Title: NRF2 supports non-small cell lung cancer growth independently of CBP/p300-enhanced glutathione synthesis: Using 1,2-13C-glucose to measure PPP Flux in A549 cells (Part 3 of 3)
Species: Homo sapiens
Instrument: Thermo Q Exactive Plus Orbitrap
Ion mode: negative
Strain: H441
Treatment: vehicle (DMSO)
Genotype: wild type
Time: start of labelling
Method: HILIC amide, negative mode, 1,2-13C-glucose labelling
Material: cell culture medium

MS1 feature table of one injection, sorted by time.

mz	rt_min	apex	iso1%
60.992	0.13	9.0e4	-
122.035	0.13	3.1e5	-
143.035	0.13	2.9e5	-
157.051	0.13	2.8e5	-
124.050	0.13	2.1e5	-
108.019	0.13	1.3e5	-
156.030	0.13	1.2e5	-
169.050	0.13	1.1e5	-
154.026	0.13	9.2e4	-
182.046	0.13	8.7e4	-
85.998	0.14	1.0e6	-
136.891	0.14	9.9e5	-
123.901	0.14	6.9e5	-
115.920	0.14	4.5e5	-
125.899	0.14	3.4e5	-
135.894	0.14	3.1e5	-
132.899	0.14	1.6e5	-
114.935	0.14	1.4e6	-
127.000	0.14	1.1e6	5
337.906	0.14	9.5e5	-
119.016	0.14	8.4e5	-
117.927	0.14	8.2e5	-
73.028	0.14	7.4e5	-
121.028	0.14	6.3e5	-
98.024	0.14	6.0e5	-
159.938	0.14	4.2e5	-
339.904	0.14	3.9e5	-
100.932	0.14	2.7e5	-
213.055	0.14	2.2e5	-
118.926	0.14	2.1e5	-
75.007	0.14	1.9e5	-
156.944	0.14	1.8e5	-
139.014	0.14	1.4e5	-
137.023	0.14	1.3e5	-
112.014	0.14	1.3e5	-
112.998	0.14	1.2e5	-
110.024	0.14	1.1e5	-
72.992	0.14	1.1e5	-
114.018	0.14	1.0e5	-
287.994	0.14	1.0e5	-
148.906	0.14	9.9e4	-
143.915	0.14	9.3e4	-
165.030	0.14	8.8e4	-
138.019	0.14	8.5e4	-
249.844	0.14	8.3e4	-
126.055	0.14	8.0e4	-
233.020	0.14	7.2e4	-
249.097	0.15	2.9e5	-
346.872	0.15	1.9e5	-
560.876	0.15	1.7e5	-
123.055	0.15	1.6e5	-
157.086	0.15	1.4e5	-
149.993	0.15	1.3e5	-
201.025	0.15	1.1e5	-
100.003	0.15	9.2e4	-
148.969	0.15	8.7e4	-
562.874	0.15	7.9e4	-
87.019	0.15	7.6e4	-
222.968	0.15	7.9e4	-
103.002	0.15	7.4e4	-
169.086	0.15	7.3e4	-
248.848	0.16	3.9e5	-
370.916	0.16	1.7e5	-
180.839	0.16	1.1e5	-
178.839	0.16	8.9e4	-
305.023	0.16	8.2e4	-
128.009	0.16	7.9e4	-
232.975	0.16	2.2e5	-
176.843	0.16	2.1e5	-
178.843	0.16	1.6e5	-
348.870	0.16	1.5e5	-
155.873	0.16	8.9e4	-
268.942	0.16	8.9e4	-
69.008	0.18	9.1e5	-
83.024	0.18	8.4e5	-
171.067	0.18	4.3e5	-
105.045	0.18	3.9e5	-
123.055	0.18	3.8e5	-
186.078	0.18	3.6e5	-
121.051	0.18	3.4e5	-
147.067	0.18	3.1e5	-
144.056	0.18	2.7e5	-
198.078	0.18	2.1e5	-
146.071	0.18	2.1e5	-
96.055	0.18	1.7e5	-
194.973	0.18	1.4e5	-
183.067	0.18	1.2e5	-
133.040	0.18	9.2e4	-
187.061	0.18	8.7e4	-
65.013	0.18	1.4e6	-
107.035	0.18	1.1e6	-
91.029	0.18	1.1e6	-
145.051	0.18	8.9e5	-
132.056	0.18	8.0e5	-
124.050	0.18	6.4e5	-
120.056	0.18	6.2e5	-
130.040	0.18	6.1e5	-
157.051	0.18	4.8e5	-
163.062	0.18	4.4e5	-
133.051	0.18	3.9e5	-
